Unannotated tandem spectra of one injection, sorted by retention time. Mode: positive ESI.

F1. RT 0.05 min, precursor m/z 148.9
'67.0': 33 / '80.8': 25 / '93.0': 115 / '105.9': 33 / '106.9': 210 / '120.8': 284 / '131.0': 25 / '132.9': 999 / '149.1': 106

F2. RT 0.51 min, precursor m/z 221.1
'72.9': 999 / '95.0': 30 / '133.1': 24 / '137.0': 38 / '150.3': 26 / '161.0': 32 / '165.1': 71 / '175.2': 42 / '179.1': 46 / '192.5': 57 / '193.2': 43 / '203.3': 103 / '204.1': 261 / '205.1': 723 / '206.1': 265 / '206.9': 106 / '221.3': 89

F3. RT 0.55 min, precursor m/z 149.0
'66.9': 21 / '78.9': 26 / '81.0': 27 / '93.0': 108 / '104.9': 24 / '105.8': 27 / '107.0': 248 / '121.1': 154 / '130.1': 26 / '133.0': 999 / '149.0': 90

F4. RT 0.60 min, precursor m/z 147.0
'72.9': 28 / '90.9': 120 / '104.9': 543 / '117.3': 22 / '119.0': 999 / '128.2': 38 / '128.9': 48 / '133.0': 106 / '147.0': 255

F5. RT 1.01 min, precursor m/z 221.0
'72.9': 999 / '136.9': 30 / '165.1': 59 / '179.0': 51 / '193.2': 71 / '203.1': 93 / '204.1': 217 / '205.1': 634 / '206.1': 181 / '207.0': 128 / '220.6': 22 / '221.2': 60

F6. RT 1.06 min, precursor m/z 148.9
'67.0': 22 / '80.9': 52 / '92.8': 109 / '106.9': 258 / '119.9': 23 / '121.0': 240 / '131.0': 31 / '133.0': 999 / '149.0': 127

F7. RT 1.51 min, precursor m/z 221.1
'72.9': 999 / '133.0': 33 / '151.0': 27 / '164.9': 60 / '179.1': 25 / '192.5': 27 / '193.1': 76 / '203.2': 96 / '204.2': 344 / '205.0': 712 / '206.0': 288 / '207.0': 104 / '221.1': 80

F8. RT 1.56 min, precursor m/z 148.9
'80.9': 42 / '92.9': 106 / '104.9': 21 / '107.1': 218 / '119.9': 42 / '121.0': 336 / '133.0': 999 / '149.0': 75

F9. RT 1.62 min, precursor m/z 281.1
'211.1': 24 / '249.0': 73 / '263.2': 36 / '265.0': 999 / '266.0': 185 / '281.0': 49

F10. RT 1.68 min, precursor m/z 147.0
'72.6': 38 / '90.9': 93 / '105.0': 566 / '118.9': 999 / '129.0': 87 / '130.8': 72 / '133.1': 130 / '147.1': 180

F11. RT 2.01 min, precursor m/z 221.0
'72.9': 999 / '137.0': 28 / '165.1': 59 / '175.1': 24 / '179.1': 87 / '193.1': 39 / '203.3': 78 / '204.3': 401 / '205.0': 708 / '206.0': 265 / '207.0': 89 / '221.1': 54

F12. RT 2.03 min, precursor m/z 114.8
'56.8': 105 / '69.9': 53 / '70.8': 82 / '84.9': 65 / '87.0': 137 / '94.9': 69 / '96.9': 999 / '105.4': 24 / '115.0': 68

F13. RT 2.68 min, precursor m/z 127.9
'97.8': 450 / '98.8': 23 / '99.9': 28 / '108.9': 171 / '109.8': 999 / '128.0': 33

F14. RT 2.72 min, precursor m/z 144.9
'83.0': 34 / '98.8': 50 / '100.8': 100 / '103.1': 21 / '112.0': 69 / '112.9': 132 / '114.9': 32 / '116.8': 67 / '126.9': 999 / '145.0': 127

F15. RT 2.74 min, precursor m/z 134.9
'93.0': 59 / '100.9': 35 / '101.9': 74 / '102.8': 999 / '106.8': 112 / '116.9': 150 / '120.8': 52

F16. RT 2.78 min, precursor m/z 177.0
'81.2': 48 / '92.8': 57 / '95.0': 134 / '106.9': 128 / '109.0': 47 / '114.9': 24 / '121.0': 350 / '130.9': 188 / '133.0': 193 / '134.9': 192 / '144.8': 999 / '146.8': 35 / '148.9': 255 / '158.4': 127 / '159.1': 943 / '160.3': 158 / '162.8': 63 / '174.1': 22 / '177.0': 219

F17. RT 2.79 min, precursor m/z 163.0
'81.0': 29 / '89.0': 37 / '92.9': 37 / '95.0': 31 / '96.9': 32 / '104.9': 76 / '106.9': 247 / '116.9': 26 / '121.0': 160 / '130.2': 22 / '131.0': 215 / '132.9': 419 / '135.1': 221 / '142.1': 38 / '145.0': 999 / '149.0': 148 / '156.4': 21 / '163.0': 154

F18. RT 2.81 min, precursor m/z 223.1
'111.9': 25 / '135.1': 76 / '135.8': 27 / '137.0': 288 / '162.9': 29 / '164.1': 818 / '167.1': 24 / '176.3': 32 / '177.0': 70 / '178.2': 45 / '179.1': 71 / '181.0': 630 / '187.1': 36 / '190.9': 60 / '193.0': 70 / '194.1': 23 / '195.1': 103 / '204.1': 422 / '205.0': 357 / '206.2': 545 / '207.0': 999 / '208.0': 129 / '209.1': 157 / '215.0': 26 / '223.0': 70

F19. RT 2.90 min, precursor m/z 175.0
'59.9': 362 / '69.8': 59 / '98.9': 42 / '112.0': 90 / '112.8': 39 / '114.1': 39 / '116.0': 549 / '119.0': 71 / '128.8': 88 / '130.0': 343 / '131.0': 25 / '133.1': 120 / '140.2': 58 / '142.8': 49 / '147.0': 70 / '157.0': 843 / '158.0': 999 / '175.2': 20

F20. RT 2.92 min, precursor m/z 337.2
'112.0': 133 / '114.1': 118 / '126.0': 26 / '131.1': 32 / '150.0': 46 / '156.0': 33 / '158.1': 55 / '162.0': 25 / '173.1': 321 / '175.2': 319 / '185.2': 25 / '192.2': 35 / '197.2': 27 / '198.2': 39 / '201.1': 24 / '203.1': 73 / '209.2': 114 / '217.1': 262 / '239.3': 71 / '242.2': 41 / '247.2': 345 / '257.2': 665 / '260.1': 184 / '270.1': 32 / '275.2': 56 / '291.3': 35 / '301.1': 133 / '319.3': 999

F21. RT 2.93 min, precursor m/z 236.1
'123.1': 25 / '133.0': 48 / '147.0': 21 / '149.0': 999 / '151.0': 23 / '161.1': 22 / '162.0': 20 / '175.1': 83 / '176.0': 47 / '177.0': 389 / '179.0': 208 / '180.2': 47 / '190.9': 49 / '192.0': 625 / '207.0': 97 / '217.3': 146 / '218.1': 101 / '219.2': 29

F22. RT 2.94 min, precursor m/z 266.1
'81.0': 29 / '84.9': 75 / '86.9': 39 / '98.9': 65 / '101.0': 30 / '103.9': 999 / '108.9': 44 / '112.9': 66 / '114.8': 94 / '127.0': 168 / '129.0': 81 / '135.1': 36 / '139.3': 51 / '141.0': 59 / '169.1': 26 / '171.0': 120 / '195.2': 52 / '205.1': 31 / '206.2': 740 / '207.1': 179 / '209.3': 51 / '220.0': 34 / '222.1': 102 / '237.4': 28 / '239.1': 23 / '247.3': 133 / '248.1': 155 / '251.1': 53

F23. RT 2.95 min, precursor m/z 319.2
'111.9': 48 / '139.1': 28 / '158.1': 60 / '165.1': 30 / '166.8': 59 / '168.1': 42 / '175.1': 137 / '186.1': 87 / '197.9': 41 / '204.1': 967 / '209.2': 42 / '211.1': 29 / '228.3': 38 / '229.1': 380 / '235.1': 162 / '241.1': 35 / '250.9': 69 / '256.1': 119 / '257.2': 176 / '260.1': 34 / '273.3': 52 / '274.2': 125 / '275.3': 30 / '283.2': 109 / '284.4': 39 / '300.1': 39 / '301.1': 999 / '302.2': 314

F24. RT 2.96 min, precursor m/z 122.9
'55.8': 23 / '56.9': 55 / '67.0': 90 / '79.8': 30 / '81.0': 474 / '93.6': 104 / '94.9': 194 / '104.0': 999 / '105.0': 452 / '122.9': 281

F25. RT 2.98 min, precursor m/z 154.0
'59.9': 359 / '94.9': 999 / '136.1': 43 / '137.1': 48 / '154.0': 249

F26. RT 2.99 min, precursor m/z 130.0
'59.9': 178 / '69.9': 999 / '71.0': 80 / '84.0': 43 / '88.0': 200 / '99.8': 60 / '102.0': 26 / '112.1': 231 / '113.0': 22 / '130.1': 208

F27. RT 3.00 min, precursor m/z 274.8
'122.8': 270 / '190.8': 999 / '206.8': 605 / '232.1': 32 / '256.2': 51 / '257.2': 72

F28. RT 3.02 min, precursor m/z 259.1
'96.0': 28 / '116.0': 37 / '122.8': 811 / '127.8': 23 / '143.9': 322 / '158.1': 22 / '169.2': 27 / '175.0': 27 / '190.8': 999 / '196.0': 63 / '211.1': 20 / '214.1': 22 / '223.1': 23 / '240.1': 44 / '241.1': 221 / '242.1': 62

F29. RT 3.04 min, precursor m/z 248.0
'85.9': 48 / '97.9': 31 / '103.9': 30 / '116.0': 38 / '164.1': 38 / '182.0': 439 / '194.0': 107 / '212.1': 165 / '230.1': 999

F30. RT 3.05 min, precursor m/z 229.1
'69.9': 115 / '86.0': 33 / '114.0': 904 / '116.0': 523 / '139.1': 61 / '159.1': 22 / '166.1': 897 / '168.1': 36 / '169.1': 20 / '180.2': 27 / '183.1': 54 / '184.0': 116 / '185.0': 67 / '193.1': 21 / '194.1': 56 / '201.2': 21 / '211.0': 999 / '212.0': 487

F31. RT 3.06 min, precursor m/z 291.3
'95.0': 21 / '111.9': 999 / '128.1': 22 / '129.9': 32 / '175.2': 35 / '184.1': 62 / '201.0': 127 / '202.0': 98 / '206.9': 65 / '231.2': 98 / '235.1': 23 / '243.1': 25 / '255.0': 99 / '261.3': 81 / '273.2': 145 / '274.1': 187

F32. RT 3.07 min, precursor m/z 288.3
'108.0': 68 / '126.0': 179 / '168.0': 779 / '173.0': 27 / '174.2': 26 / '180.1': 22 / '197.9': 29 / '199.2': 31 / '204.2': 26 / '216.3': 25 / '222.1': 28 / '228.0': 47 / '240.1': 41 / '252.1': 999 / '256.2': 87 / '258.1': 28 / '270.1': 905 / '271.1': 23

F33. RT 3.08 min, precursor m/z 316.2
'137.1': 126 / '151.1': 172 / '154.0': 71 / '161.1': 145 / '164.1': 195 / '175.2': 78 / '178.0': 714 / '179.0': 272 / '184.9': 57 / '196.1': 301 / '199.0': 63 / '203.0': 75 / '215.0': 53 / '216.9': 61 / '218.1': 77 / '220.1': 232 / '225.2': 55 / '226.1': 52 / '227.2': 95 / '232.1': 70 / '234.2': 88 / '244.2': 91 / '245.2': 81 / '250.0': 152 / '262.0': 153 / '280.1': 611 / '298.1': 999 / '299.2': 58

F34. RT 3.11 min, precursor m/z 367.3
'122.0': 30 / '137.1': 118 / '146.9': 119 / '164.1': 999 / '179.1': 49 / '181.1': 954 / '191.1': 66 / '206.1': 89 / '208.2': 38 / '225.2': 122 / '256.1': 91 / '260.2': 404 / '275.3': 42 / '277.2': 268 / '279.2': 36 / '281.1': 182 / '289.2': 118 / '298.3': 39 / '307.2': 64 / '308.2': 120 / '324.2': 43 / '325.3': 142 / '331.2': 61 / '332.3': 63 / '348.3': 131 / '349.3': 483 / '350.2': 723 / '351.3': 92

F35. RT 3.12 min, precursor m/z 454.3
'205.0': 34 / '206.1': 63 / '208.2': 70 / '247.0': 43 / '256.2': 70 / '274.1': 271 / '290.3': 133 / '292.1': 999 / '293.2': 30 / '308.4': 155 / '316.3': 75 / '323.3': 32 / '328.1': 78 / '343.1': 129 / '364.3': 233 / '365.4': 70 / '376.2': 59 / '384.0': 36 / '392.4': 92 / '394.3': 68 / '400.2': 75 / '410.2': 50 / '418.2': 246 / '419.1': 81 / '422.3': 138 / '436.1': 779 / '437.2': 140 / '444.8': 182

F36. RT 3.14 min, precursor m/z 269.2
'83.0': 93 / '97.0': 187 / '99.0': 55 / '107.9': 85 / '111.0': 187 / '125.0': 155 / '131.0': 53 / '137.2': 56 / '139.1': 76 / '148.9': 132 / '166.1': 44 / '173.1': 46 / '179.2': 204 / '191.0': 52 / '192.1': 61 / '209.2': 85 / '221.2': 49 / '224.2': 309 / '225.1': 96 / '233.1': 324 / '237.0': 47 / '240.1': 54 / '246.5': 106 / '251.1': 999 / '252.1': 351 / '252.9': 95 / '254.2': 51 / '260.0': 165

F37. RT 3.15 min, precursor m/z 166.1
'70.0': 121 / '95.0': 21 / '119.9': 62 / '121.1': 64 / '122.9': 68 / '131.0': 81 / '133.8': 77 / '136.9': 321 / '138.1': 545 / '147.9': 160 / '149.0': 999 / '158.0': 20 / '166.1': 59

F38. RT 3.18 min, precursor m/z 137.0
'57.0': 39 / '66.9': 40 / '80.9': 324 / '90.9': 123 / '92.9': 54 / '93.9': 250 / '94.9': 587 / '106.9': 49 / '108.9': 423 / '110.0': 29 / '118.9': 999 / '120.0': 63 / '137.0': 189

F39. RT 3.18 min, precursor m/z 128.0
'80.8': 24 / '81.8': 37 / '85.8': 251 / '97.8': 999 / '98.9': 35 / '99.8': 226 / '109.0': 136 / '109.9': 494 / '110.9': 39 / '114.0': 58 / '128.0': 82

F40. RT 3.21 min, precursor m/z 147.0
'59.9': 166 / '86.1': 252 / '87.0': 999 / '88.0': 156 / '90.9': 38 / '100.7': 57 / '103.9': 668 / '105.0': 330 / '109.6': 22 / '110.9': 32 / '119.0': 208 / '128.0': 887 / '128.8': 933 / '130.0': 225 / '147.0': 93

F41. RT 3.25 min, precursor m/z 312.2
'178.0': 55 / '180.0': 78 / '192.0': 79 / '193.1': 50 / '206.0': 49 / '209.1': 82 / '221.1': 157 / '223.3': 60 / '226.4': 41 / '233.1': 41 / '248.2': 47 / '250.0': 114 / '251.1': 72 / '252.1': 47 / '254.4': 55 / '256.3': 184 / '263.3': 59 / '264.1': 61 / '266.4': 94 / '268.2': 504 / '276.2': 206 / '281.4': 40 / '282.2': 55 / '291.5': 39 / '293.1': 180 / '294.2': 999 / '295.3': 268 / '302.6': 106

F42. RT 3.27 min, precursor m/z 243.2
'94.8': 30 / '102.8': 33 / '115.9': 267 / '117.0': 32 / '128.0': 810 / '145.1': 30 / '152.0': 56 / '153.0': 36 / '173.1': 39 / '180.1': 925 / '182.1': 34 / '185.1': 46 / '186.0': 31 / '187.1': 58 / '197.1': 148 / '198.1': 179 / '206.0': 40 / '207.0': 43 / '207.9': 30 / '211.0': 140 / '213.3': 29 / '215.4': 48 / '224.2': 89 / '225.1': 999 / '226.1': 565 / '227.1': 55 / '233.3': 30 / '243.3': 34

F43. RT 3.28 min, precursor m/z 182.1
'87.0': 142 / '96.0': 999 / '135.9': 47 / '138.1': 33 / '140.0': 28 / '150.0': 48 / '154.0': 34 / '163.1': 30 / '164.0': 244 / '164.9': 22 / '166.2': 28 / '182.1': 31

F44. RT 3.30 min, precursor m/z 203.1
'114.9': 45 / '116.0': 22 / '143.0': 117 / '144.0': 139 / '157.0': 40 / '158.0': 327 / '161.1': 97 / '175.0': 999 / '185.0': 142 / '186.0': 346

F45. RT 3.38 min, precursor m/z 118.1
'58.0': 69 / '59.0': 72 / '71.3': 22 / '71.9': 179 / '74.1': 16 / '82.7': 11 / '85.3': 44 / '87.9': 146 / '89.9': 60 / '90.8': 12 / '99.9': 504 / '101.0': 17 / '102.1': 28 / '102.8': 73 / '118.0': 999

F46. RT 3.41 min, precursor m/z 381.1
'164.1': 80 / '184.4': 117 / '200.9': 948 / '203.3': 82 / '218.1': 151 / '219.0': 886 / '220.1': 104 / '247.0': 104 / '251.0': 73 / '260.0': 94 / '261.0': 157 / '290.3': 110 / '291.0': 221 / '307.3': 137 / '308.2': 88 / '320.1': 119 / '321.1': 365 / '332.9': 106 / '337.1': 153 / '338.2': 85 / '344.2': 200 / '348.3': 111 / '350.9': 225 / '362.3': 765 / '363.2': 999 / '364.3': 93 / '371.9': 83 / '381.4': 143

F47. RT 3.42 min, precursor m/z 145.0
'68.8': 38 / '70.9': 22 / '72.9': 31 / '83.0': 34 / '83.9': 26 / '84.9': 129 / '89.0': 25 / '96.8': 124 / '99.0': 52 / '108.9': 39 / '116.9': 999 / '126.9': 729 / '145.0': 67

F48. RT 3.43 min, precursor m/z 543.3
'290.3': 103 / '291.1': 101 / '363.1': 131 / '364.1': 20 / '370.6': 34 / '371.3': 281 / '372.1': 204 / '381.1': 999 / '382.1': 50

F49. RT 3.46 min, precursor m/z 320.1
'158.9': 176 / '162.0': 93 / '238.1': 22 / '256.1': 41 / '257.2': 24 / '274.2': 293 / '284.2': 21 / '301.3': 40 / '302.2': 999

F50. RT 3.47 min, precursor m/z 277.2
'122.0': 24 / '162.1': 22 / '164.0': 999 / '165.1': 26 / '175.1': 40 / '176.1': 42 / '179.2': 35 / '199.0': 91 / '211.0': 24 / '216.9': 44 / '218.1': 86 / '219.1': 67 / '229.0': 28 / '235.1': 156 / '241.1': 26 / '249.2': 25 / '258.2': 21 / '259.1': 90 / '260.1': 275

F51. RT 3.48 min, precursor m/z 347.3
'185.1': 999 / '203.1': 51 / '204.1': 25 / '257.1': 90 / '265.5': 24 / '272.9': 25 / '287.2': 41 / '302.2': 30 / '311.2': 25 / '317.5': 21 / '319.2': 40 / '328.3': 34 / '329.2': 177 / '330.3': 96 / '347.3': 116

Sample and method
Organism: Actaea racemosa
Instrument: LTQ XL
Material: commercial supplement
Data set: Analysis of botanicals and botanical supplements by LC-MS/MS-based molecular networking: approaches for annotating plant metabolites and authentication
